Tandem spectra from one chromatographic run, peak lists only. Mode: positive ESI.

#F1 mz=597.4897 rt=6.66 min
-----
  97.1031;195
  115.1097;333
  117.0926;166
  118.0950;232
  133.0867;427
  173.1531;731
  174.1599;282
  177.1124;297
  221.1335;290
  227.2367;195
  231.1943;275
  233.1748;297
  239.2353;174
  257.2538;297
  285.1798;159
  289.2436;311
  300.1955;188
  309.1882;174
  353.2182;239
  371.2275;239
  415.2531;282
  416.2629;181
  481.2603;232
  539.4061;166
  583.4427;999
  584.4467;304
  595.3253;166
  595.6989;188
-----

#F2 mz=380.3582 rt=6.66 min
-----
  107.0718;38
  133.0850;161
  134.0965;33
  151.0963;101
  152.0983;38
  169.1941;109
  177.1122;177
  195.1226;496
  196.1231;116
  213.2152;54
  214.2267;35
  226.0814;40
  257.2482;191
  261.7050;38
  266.1299;36
  267.9883;50
  275.2641;28
  301.2717;68
  319.2785;31
  324.0478;33
  337.1074;40
  363.3103;999
  364.3127;361
  365.3183;61
  371.1093;40
  377.3163;35
-----

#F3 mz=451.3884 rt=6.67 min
-----
  113.1333;52
  117.0919;83
  119.0822;59
  124.0794;52
  133.0858;999
  134.0889;73
  166.0890;64
  169.1956;260
  177.1122;516
  178.1138;52
  188.1049;107
  195.1251;74
  210.1125;77
  213.2202;233
  214.2227;52
  221.1364;80
  239.1471;161
  257.2475;257
  258.2481;52
  265.1645;88
  283.1743;654
  284.1804;62
  301.2752;116
  302.2720;55
  351.1990;89
  362.2238;58
  363.3115;55
  407.3371;192
-----

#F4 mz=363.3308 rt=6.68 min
-----
  96.0889;69
  107.0696;146
  111.1146;84
  113.1314;124
  117.0903;98
  121.0953;69
  133.0848;747
  134.0899;84
  151.0965;357
  163.0768;77
  169.1924;69
  177.1127;193
  195.1219;999
  196.1284;120
  213.2195;233
  257.2540;80
  265.0346;80
  276.2626;84
  319.2916;69
  320.2935;47
-----

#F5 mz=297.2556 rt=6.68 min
-----
  111.1167;413
  131.1088;500
  141.1300;456
  193.2341;413
  201.1880;413
  232.8817;413
  233.0637;434
  239.2351;912
  253.2606;413
  257.2454;999
  258.2556;434
  263.2415;347
  275.2523;456
-----

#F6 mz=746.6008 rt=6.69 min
-----
  97.1011;191
  117.0895;291
  133.0624;191
  133.0848;300
  175.0977;209
  177.1098;209
  178.1124;345
  221.1409;363
  239.1429;282
  265.1654;345
  309.1892;400
  315.2891;409
  341.2558;354
  353.2152;200
  371.2255;245
  548.3298;336
  549.3372;236
  586.8420;200
  599.6648;209
  608.6123;236
  649.4526;763
  650.4507;245
  671.5110;372
  688.4129;218
  729.5316;999
  730.5383;400
  731.5390;372
  738.9781;345
-----

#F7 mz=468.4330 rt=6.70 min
-----
  89.0602;59
  133.0857;192
  134.0895;56
  151.0897;54
  161.1114;56
  169.1928;61
  176.1041;59
  177.1082;133
  178.1185;56
  192.0750;74
  201.1457;56
  221.1429;61
  223.1463;64
  257.2462;330
  265.1648;69
  283.1752;299
  301.2752;102
  362.2249;92
  363.3105;56
  370.7259;66
  388.1981;89
  410.8032;59
  412.3047;69
  421.8339;56
  451.3638;999
  452.3638;158
  453.3682;120
  466.4149;112
-----

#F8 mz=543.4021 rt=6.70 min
-----
  105.0692;466
  133.0846;910
  134.0924;422
  164.1029;510
  165.0951;466
  177.1192;444
  182.1161;488
  191.1118;444
  196.0995;533
  203.0762;444
  220.0771;466
  221.1371;843
  230.0022;466
  236.9955;466
  254.1790;422
  329.2174;444
  331.1726;422
  354.2090;666
  383.1705;555
  450.2852;422
  459.0482;422
  488.3128;422
  496.4699;444
  496.8200;444
  500.3403;466
  525.3917;466
  541.3337;755
  541.8406;999
-----

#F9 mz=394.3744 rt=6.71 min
-----
  109.1010;48
  113.1305;48
  127.1487;83
  133.0861;192
  137.9176;48
  161.1318;50
  177.1122;149
  178.1124;53
  183.2084;96
  187.1149;58
  191.0297;50
  195.1221;711
  196.1273;86
  205.1272;50
  251.0479;50
  261.8629;48
  284.0363;53
  297.2406;53
  302.1210;71
  311.2659;50
  351.6621;55
  363.2580;53
  371.1978;58
  376.3544;53
  377.3262;999
  377.6840;55
  378.3292;270
  379.3434;86
-----

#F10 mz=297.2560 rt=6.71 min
-----
  95.0861;226
  117.0969;247
  119.0867;215
  123.0769;215
  125.1323;204
  138.1371;226
  179.1861;236
  206.0251;204
  231.0833;247
  245.2294;172
  253.2498;150
  257.2485;999
  263.2481;333
  275.2626;398
  282.2498;226
-----

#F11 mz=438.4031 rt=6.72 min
-----
  120.1369;45
  127.1459;41
  133.0858;45
  134.0860;54
  155.0971;49
  161.1318;43
  175.1585;41
  183.2075;109
  199.1265;41
  205.0589;39
  221.1362;66
  239.1486;392
  240.1500;72
  257.1484;43
  267.1657;41
  271.2618;39
  315.2842;60
  342.1566;39
  350.1240;39
  367.7545;41
  377.0969;45
  406.2680;39
  410.0114;43
  415.2484;54
  419.9257;41
  421.3527;999
  421.8917;41
  422.3532;188
-----

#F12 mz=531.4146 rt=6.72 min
-----
  106.8703;380
  133.0867;440
  134.0920;380
  141.1656;480
  155.1046;440
  177.1163;639
  181.2091;440
  186.1182;460
  202.9575;400
  232.1324;420
  236.1549;440
  239.2324;420
  240.2390;400
  256.2375;420
  283.2632;380
  328.1937;380
  329.2041;879
  337.1990;380
  451.1009;380
  452.3244;400
  460.2935;380
  491.0588;380
  497.8138;400
  505.2985;420
  512.4086;620
  528.4314;999
  529.3560;659
  529.4415;520
-----

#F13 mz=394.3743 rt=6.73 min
-----
  107.0708;55
  127.1486;131
  133.0862;164
  147.0074;73
  148.0990;64
  151.0728;64
  170.9426;67
  177.1124;41
  178.1179;73
  191.0819;61
  195.1219;657
  196.1265;219
  197.1340;70
  215.1124;64
  228.2450;73
  271.2678;58
  273.1655;58
  325.2086;58
  349.8153;58
  375.3080;55
  377.3262;999
  378.3318;342
  379.3392;38
  392.2413;55
-----

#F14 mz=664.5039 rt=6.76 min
-----
  133.0842;222
  140.0409;142
  157.1240;136
  177.1073;136
  181.0859;142
  189.0507;154
  200.1292;148
  208.0073;173
  211.0954;130
  217.1846;136
  251.0833;136
  269.1580;142
  283.2628;999
  284.2638;197
  353.1821;148
  365.1374;166
  459.2870;136
  507.2843;148
  563.7678;136
  567.6833;136
  591.3493;166
  634.0792;154
  635.6371;142
  640.0557;154
  654.2423;148
  660.1035;160
  661.5124;253
  662.0869;216
-----

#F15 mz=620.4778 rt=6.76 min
-----
  111.0497;159
  133.0857;210
  143.1043;119
  148.0650;153
  149.0925;131
  155.0648;114
  159.1014;165
  177.1145;159
  196.0829;125
  276.1504;125
  283.2631;999
  284.1868;187
  284.2692;153
  287.1457;136
  301.2091;131
  311.2531;119
  327.2029;165
  329.1618;119
  347.0094;119
  353.2162;142
  359.9119;142
  379.8699;153
  393.2181;125
  437.2608;284
  448.2631;119
  583.3893;136
  591.4508;142
  613.0546;119
-----

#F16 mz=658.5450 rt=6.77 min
-----
  127.1485;54
  133.0867;236
  175.0978;64
  177.1124;255
  183.2059;163
  211.1446;56
  221.1396;180
  222.1378;58
  244.8243;56
  252.1483;62
  264.9215;62
  265.1606;118
  271.2635;99
  272.2664;75
  283.2613;300
  284.2654;139
  309.1912;99
  315.2866;157
  327.2036;58
  353.2210;73
  359.3162;103
  424.0667;58
  459.2812;313
  473.3126;84
  537.6838;56
  641.4830;999
  642.4849;418
  643.4959;92
-----

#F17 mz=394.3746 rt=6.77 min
-----
  96.0422;47
  133.0871;225
  134.0850;57
  141.1631;77
  149.0246;55
  151.0959;50
  177.1099;230
  183.2143;60
  195.1231;999
  196.1258;92
  197.1339;50
  227.2428;47
  271.2637;50
  293.9078;55
  296.1890;47
  316.2715;47
  355.2179;50
  357.2202;62
  377.3273;624
  377.3979;70
  378.3246;177
  379.3312;67
-----

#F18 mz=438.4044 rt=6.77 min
-----
  102.0687;89
  113.1315;44
  120.0954;56
  125.1366;50
  133.0858;310
  134.0850;46
  164.1056;69
  168.1002;44
  177.1129;93
  183.2071;71
  186.0177;56
  193.1181;46
  195.1246;77
  221.1349;73
  227.2308;50
  239.1486;999
  240.1508;66
  245.0514;48
  258.8759;48
  271.2614;75
  340.2064;77
  340.7016;56
  349.0977;50
  349.2054;46
  391.1982;44
  421.3540;746
  422.3552;166
  423.3543;177
-----

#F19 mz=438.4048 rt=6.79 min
-----
  102.0667;25
  133.0862;254
  142.0905;30
  151.0964;41
  176.1015;30
  177.1115;145
  195.1221;25
  196.1246;35
  199.1263;25
  221.1356;41
  227.2334;55
  239.1493;999
  240.1504;172
  241.1547;46
  266.0909;25
  271.2633;60
  292.2025;25
  315.2878;65
  325.2441;24
  340.1953;25
  340.7122;25
  348.9490;27
  349.2053;25
  353.1808;25
  355.2784;56
  421.3525;903
  422.3545;185
  423.3641;67
-----

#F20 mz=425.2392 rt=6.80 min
-----
  113.1378;393
  133.0869;344
  137.1317;311
  143.9952;327
  144.0596;442
  171.0801;393
  177.1100;393
  189.1627;393
  195.1402;393
  221.1491;426
  239.1478;704
  240.1518;868
  241.1548;622
  243.1627;393
  249.1548;426
  269.1090;327
  281.1308;327
  315.0456;344
  318.1941;704
  329.1776;393
  329.2903;393
  335.2737;360
  365.1915;802
  377.3187;655
  385.1819;999
  395.1600;327
  422.7369;360
  423.3435;377
-----

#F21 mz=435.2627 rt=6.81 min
-----
  95.0859;47
  127.1485;68
  133.0856;74
  151.0962;39
  155.0771;49
  175.1109;49
  177.1142;47
  183.2097;96
  195.1157;41
  221.1379;104
  229.9993;55
  239.1491;870
  257.1960;39
  271.2632;65
  308.8130;41
  315.2892;39
  334.3082;41
  340.3163;57
  345.1970;43
  355.2821;722
  356.2863;162
  357.2914;47
  390.1920;63
  391.2885;47
  402.3698;41
  419.3265;41
  421.3513;999
  422.3546;133
-----

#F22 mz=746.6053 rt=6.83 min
-----
  133.0827;272
  143.1043;190
  239.1532;198
  261.1341;289
  283.2642;999
  284.2648;182
  287.1472;182
  310.1911;215
  315.2947;248
  326.1770;206
  353.2592;231
  435.2401;182
  437.2333;206
  457.2142;231
  488.3394;182
  547.3360;322
  580.4397;190
  686.4166;215
  721.7436;182
  724.8716;190
  729.5391;520
  729.9710;190
  730.5425;520
  739.4801;429
  739.9887;223
  740.4940;223
  741.4570;528
  741.9585;363
-----

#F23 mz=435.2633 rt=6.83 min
-----
  125.0766;62
  133.0843;236
  141.1654;48
  177.1098;86
  183.2117;222
  208.0732;60
  239.1485;827
  255.2293;45
  271.2598;102
  308.1286;48
  317.1701;50
  331.9691;52
  355.2821;615
  356.2853;36
  357.2892;86
  389.2227;72
  402.2741;52
  409.2786;48
  421.3524;999
  422.3502;67
  433.2209;45
  433.3021;64
-----

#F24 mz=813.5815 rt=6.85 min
-----
  133.0842;312
  138.0599;74
  235.1315;77
  255.2305;161
  261.1360;87
  283.2615;999
  284.2675;436
  305.1505;80
  327.3055;74
  355.2801;74
  367.2092;74
  375.1977;87
  375.2303;67
  400.3505;74
  406.8770;67
  419.2231;127
  475.2896;70
  539.3770;70
  587.4228;77
  597.6803;70
  630.5247;74
  678.8951;84
  714.3279;107
  722.3635;77
  735.2286;77
  799.1600;74
  805.0156;137
  805.5137;101
-----

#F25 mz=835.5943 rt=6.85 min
-----
  131.0701;83
  133.0862;113
  135.0467;90
  174.1153;73
  201.1120;70
  217.0996;76
  221.1432;110
  243.1273;70
  283.2637;999
  284.2631;349
  285.2661;80
  289.1621;80
  314.2733;76
  414.2409;80
  429.2780;86
  445.0068;73
  490.2877;73
  500.7988;83
  609.2994;110
  612.3436;86
  669.6387;86
  722.1123;80
  722.3955;76
  753.4645;73
  770.9573;83
  797.0032;123
  826.7028;76
  832.4864;73
-----

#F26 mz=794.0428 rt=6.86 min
-----
  95.0588;64
  117.0925;61
  133.0853;117
  149.0610;82
  177.1121;111
  183.2083;61
  217.1113;61
  221.1368;64
  243.1240;73
  283.1722;73
  283.2624;999
  284.2655;250
  308.9494;61
  311.2566;76
  437.3274;67
  441.2485;70
  708.1773;73
  709.4741;64
  715.2209;64
  752.9515;64
  783.0092;137
  783.4984;114
  785.5114;137
  786.0061;93
  790.5811;102
  791.5252;519
  792.0305;271
  792.5215;282
-----

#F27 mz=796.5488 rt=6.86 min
-----
  133.0866;111
  219.2051;90
  283.1689;104
  283.2633;999
  284.2640;222
  311.3057;69
  338.1632;69
  345.2044;73
  437.2306;149
  481.2523;97
  498.3103;80
  568.0102;73
  581.3502;73
  593.0136;87
  663.3920;80
  691.0970;80
  716.9446;83
  752.4688;76
  753.4863;101
  767.4284;83
  784.0144;80
  785.4831;156
  793.4788;281
  793.7607;83
  793.9980;756
  794.3954;87
  794.5047;350
  795.0050;312
-----

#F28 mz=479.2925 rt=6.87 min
-----
  116.0749;55
  133.0856;109
  177.1082;149
  183.2066;63
  199.1208;66
  235.1384;57
  239.1369;60
  245.1261;60
  271.2625;57
  283.1750;740
  284.1399;69
  284.1683;43
  315.2790;55
  353.2145;57
  371.1017;55
  379.3366;43
  384.2456;60
  393.7820;55
  395.1384;43
  396.1369;55
  398.2964;60
  399.3091;999
  400.3192;210
  401.3127;184
  438.1884;55
  464.8599;60
  465.3783;723
  466.3878;60
-----

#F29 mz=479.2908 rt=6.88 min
-----
  133.0856;307
  141.1134;40
  155.0127;40
  177.0895;44
  177.1129;166
  183.2111;75
  195.1196;53
  201.1879;48
  222.9710;48
  227.1992;59
  231.2068;40
  239.1481;40
  265.1640;85
  283.1733;881
  284.1747;101
  312.1830;53
  315.2113;44
  315.2922;53
  316.2817;46
  376.1653;44
  380.3502;44
  398.0700;42
  399.3078;971
  400.3091;357
  401.3105;103
  431.1594;63
  465.3779;999
  466.3796;118
-----

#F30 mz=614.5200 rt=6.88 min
-----
  117.0883;48
  133.0854;118
  177.1118;175
  178.1131;74
  183.2093;44
  221.1397;185
  227.2365;46
  262.1939;51
  263.1509;46
  265.1623;82
  267.1806;46
  271.2628;76
  283.0348;48
  283.1853;48
  283.2633;63
  309.1853;74
  309.2766;86
  353.2141;61
  371.2182;65
  399.3017;65
  415.2504;331
  416.2577;80
  461.2444;74
  597.1598;51
  597.4575;999
  598.4601;219
  599.4678;59
  599.5574;61
-----

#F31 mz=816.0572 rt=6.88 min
-----
  125.0565;74
  127.1125;63
  133.0836;280
  137.0594;107
  177.1139;96
  214.8875;66
  221.1371;115
  255.2311;239
  256.2336;102
  261.1271;104
  283.2632;999
  284.2655;209
  285.2668;91
  327.2945;88
  353.1731;74
  371.2239;71
  495.2169;104
  501.2404;74
  635.2883;80
  719.4998;104
  774.4550;93
  774.9703;69
  805.0156;137
  807.4956;80
  812.5408;82
  813.5357;540
  814.0374;582
  814.5551;299
-----

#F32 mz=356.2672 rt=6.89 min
-----
  145.0467;422
  197.2227;444
  259.2576;755
  276.2823;511
  281.1515;422
  295.2868;444
  296.2982;489
  313.2982;489
  314.3013;444
  331.3078;999
  331.6538;533
-----

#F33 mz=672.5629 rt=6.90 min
-----
  115.1117;432
  117.0924;302
  119.0496;124
  133.0854;346
  135.1136;124
  157.1289;173
  159.1390;189
  173.0177;135
  173.1523;999
  209.1097;135
  231.1948;848
  232.1963;286
  233.1730;162
  244.8241;135
  283.2629;254
  289.2358;405
  294.1667;124
  309.2673;130
  331.1993;167
  332.2045;124
  347.2797;286
  399.1498;140
  405.3102;173
  553.3364;162
  655.4972;470
  656.5049;421
  670.3881;189
  670.4448;135
-----

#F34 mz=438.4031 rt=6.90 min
-----
  91.0545;35
  105.0651;47
  111.1167;48
  133.0857;183
  134.0867;43
  151.0993;39
  157.1189;41
  177.1084;84
  183.2105;41
  189.0460;39
  195.1262;129
  212.1568;41
  239.1492;999
  240.1539;91
  241.1551;61
  271.2701;37
  315.2851;45
  317.1735;61
  330.0591;41
  334.3132;43
  401.3006;24
  413.1731;41
  421.3530;682
  422.3550;116
  423.3585;34
  431.1665;35
-----

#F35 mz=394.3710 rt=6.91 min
-----
  113.1314;98
  127.1494;35
  133.0865;137
  134.0895;35
  149.0196;35
  177.1110;41
  183.1302;35
  183.2097;83
  195.0513;46
  195.1226;999
  196.1252;198
  197.1393;41
  198.1343;41
  209.0925;35
  227.2327;24
  247.1284;44
  272.1900;37
  334.2151;39
  353.1792;100
  377.1663;33
  377.3238;368
  378.3285;196
-----

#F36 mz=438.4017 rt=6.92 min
-----
  113.1326;35
  133.0862;131
  135.1020;34
  151.0948;40
  175.1424;32
  177.1131;50
  179.1193;35
  183.2110;72
  195.1209;102
  213.1715;34
  239.1488;999
  240.1513;84
  241.0806;32
  241.1578;50
  243.1626;32
  271.2600;54
  272.2818;45
  315.2955;44
  353.1726;25
  389.1479;44
  421.3527;607
  422.3036;37
  422.3555;243
  423.3548;97
  433.1668;34
-----

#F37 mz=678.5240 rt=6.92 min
-----
  107.0882;278
  111.0853;333
  119.0843;278
  199.1206;375
  232.1267;416
  253.1720;319
  275.1368;361
  283.2631;999
  284.2771;291
  286.1743;305
  330.7132;278
  337.1089;513
  338.1097;319
  351.7025;416
  365.1353;555
  365.3179;347
  371.2431;513
  425.2586;278
  427.3151;319
  437.2397;541
  437.2689;278
  456.2538;305
  471.8124;291
  540.8275;333
  610.0452;333
  673.4471;444
  675.4024;389
  676.5448;361
-----

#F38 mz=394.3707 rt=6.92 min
-----
  107.0709;45
  111.1167;38
  133.0853;126
  151.0969;40
  167.0346;40
  177.1091;66
  179.1300;45
  183.2109;24
  195.1230;999
  196.1246;120
  197.1295;42
  227.2366;33
  241.1331;35
  253.1973;40
  266.8615;23
  377.1658;47
  377.3260;430
  378.3269;133
  379.3252;38
  380.2417;37
  384.0076;38
-----

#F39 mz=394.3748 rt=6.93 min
-----
  90.0612;23
  96.9972;27
  113.1305;31
  133.0853;116
  151.0966;122
  177.1113;91
  178.8746;26
  183.2122;58
  189.0122;22
  189.0368;26
  195.1225;999
  196.1260;101
  197.1298;16
  217.2195;22
  227.1975;22
  227.2365;23
  229.2399;24
  271.2600;22
  275.1071;24
  302.1722;22
  315.3031;25
  373.1954;22
  377.3249;640
  378.3306;100
  379.3297;18
-----

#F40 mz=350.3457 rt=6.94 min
-----
  119.0887;67
  129.0746;83
  133.0821;126
  151.0961;999
  152.0992;77
  153.1051;61
  181.1927;61
  183.2099;101
  191.1805;58
  271.2722;52
  331.2656;49
  333.2981;215
  334.3026;58
-----

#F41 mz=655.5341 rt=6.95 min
-----
  115.1099;389
  117.0906;258
  133.0842;118
  173.1532;999
  174.1594;171
  175.1333;84
  177.1115;201
  183.2191;76
  226.9401;78
  231.1954;462
  232.2019;92
  233.0972;70
  233.1745;165
  259.1767;70
  271.2599;95
  283.2607;269
  289.2346;140
  309.1898;137
  309.2242;160
  311.2550;76
  315.2884;81
  340.7015;92
  353.2107;78
  365.1352;104
  454.2984;78
  459.2830;134
  641.4812;347
  642.4871;126
-----

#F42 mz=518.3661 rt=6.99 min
-----
  108.0863;89
  117.0859;72
  168.0666;69
  177.1094;66
  178.1256;79
  201.1542;62
  239.1493;138
  240.1462;72
  261.0523;66
  280.9549;76
  291.2245;62
  303.2239;66
  332.2190;76
  333.2308;76
  366.8624;66
  377.1698;69
  377.2161;89
  421.2869;69
  421.3528;999
  421.8707;72
  422.3547;296
  423.3518;95
  438.3784;437
  439.3834;145
  459.2740;79
  481.2825;66
  498.3109;66
  516.3015;112
-----

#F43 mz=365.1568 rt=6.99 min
-----
  103.0755;532
  133.0830;444
  161.0987;466
  251.0452;999
  252.0471;466
  283.1319;444
  285.1331;444
  303.1478;422
  323.1927;444
  327.2298;510
  339.1948;510
-----

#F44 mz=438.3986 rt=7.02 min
-----
  117.0753;33
  117.0903;26
  125.1344;34
  127.1489;29
  133.0860;358
  134.0905;48
  141.1631;51
  151.9905;31
  152.1008;33
  177.1114;122
  178.1124;33
  202.9857;30
  221.1374;44
  227.2382;42
  235.1598;33
  239.1490;345
  240.1544;55
  241.1597;27
  271.2649;59
  272.2680;48
  300.0371;27
  315.2879;41
  315.3281;29
  392.7610;30
  421.3531;999
  422.3563;358
  422.4388;33
  423.3554;89
-----

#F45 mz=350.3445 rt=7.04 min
-----
  91.0527;67
  101.9443;70
  107.0698;120
  110.1069;70
  127.1486;77
  133.0860;313
  145.1786;91
  151.0960;999
  152.0977;193
  177.0819;77
  183.2084;109
  227.0691;74
  271.2614;49
  289.1352;77
  313.0201;106
  333.3007;429
  334.3047;109
  335.3022;102
  347.7248;102
-----

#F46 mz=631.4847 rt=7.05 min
-----
  95.0860;341
  133.0854;280
  141.1608;305
  146.0904;256
  175.0900;232
  199.1326;256
  219.1228;280
  261.1116;317
  329.6984;268
  346.2027;268
  370.2368;280
  381.3052;305
  388.9367;293
  403.0883;244
  409.1299;244
  412.8584;280
  437.3027;256
  450.2946;256
  507.2006;378
  611.1857;256
  621.3082;268
  622.6470;329
  625.9305;280
  628.0912;390
  628.4051;329
  628.4898;317
  629.2343;999
  629.3108;305
-----

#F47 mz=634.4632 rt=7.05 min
-----
  87.0399;230
  98.1029;151
  105.0693;174
  133.0829;206
  151.1070;174
  162.1251;222
  177.1105;167
  233.0822;174
  235.0014;151
  245.1325;190
  273.0964;151
  289.1552;159
  311.2549;151
  317.1880;151
  339.7227;182
  411.2723;159
  419.2229;174
  445.3217;151
  511.2104;159
  591.3690;167
  622.9348;238
  623.4261;174
  625.9201;159
  626.2788;174
  631.4529;999
  631.9512;833
  632.4533;278
  632.9573;182
-----

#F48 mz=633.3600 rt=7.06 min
-----
  109.0974;294
  112.0514;282
  170.0909;358
  171.1219;294
  178.1178;282
  193.0436;397
  195.0598;282
  221.1374;269
  223.1168;269
  237.0692;410
  239.0826;486
  274.1849;269
  276.1637;282
  292.8386;371
  311.2532;371
  320.6995;397
  350.2689;294
  353.2894;282
  396.2914;282
  513.3742;999
  514.3721;410
  553.4343;307
  554.3851;282
  554.4532;410
  622.9694;282
  623.4429;294
  625.9164;576
  630.2437;538
-----

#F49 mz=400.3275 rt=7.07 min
-----
  134.1080;703
  149.0950;740
  189.0453;851
  265.2582;703
  321.1590;777
  397.2718;481
  397.2881;666
  398.2808;999
  398.3289;592
-----

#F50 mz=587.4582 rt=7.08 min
-----
  102.0687;256
  124.0802;292
  133.0844;317
  155.1069;280
  187.1256;317
  188.1033;280
  210.1173;329
  243.1814;268
  281.1884;268
  283.8183;280
  308.2613;317
  329.3048;292
  393.7978;305
  455.2948;268
  475.3302;292
  480.8075;292
  507.2909;280
  509.4021;999
  518.8260;292
  578.9089;828
  579.4200;694
  579.9054;427
  581.3907;670
  581.8862;414
  582.9860;292
  583.7014;305
  584.4706;268
  585.4300;317
-----

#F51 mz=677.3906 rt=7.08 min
-----
  142.9402;197
  193.0656;129
  196.0578;129
  243.1255;218
  250.2229;224
  265.1092;150
  277.9174;143
  283.2624;136
  309.1291;218
  310.2837;150
  311.2898;143
  337.1047;204
  365.1358;734
  366.1317;245
  480.2540;156
  525.2127;136
  547.4364;143
  557.4004;999
  558.4097;347
  559.4026;150
  576.4130;136
  590.2716;184
  598.4874;177
  646.4141;150
  657.4193;170
  674.0652;156
  674.4496;163
  675.4683;292
-----

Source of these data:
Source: Homo sapiens
Mass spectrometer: maXis
Study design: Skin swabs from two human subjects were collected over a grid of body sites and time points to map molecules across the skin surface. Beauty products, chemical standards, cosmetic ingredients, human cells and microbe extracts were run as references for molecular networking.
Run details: material: skin swab
Title: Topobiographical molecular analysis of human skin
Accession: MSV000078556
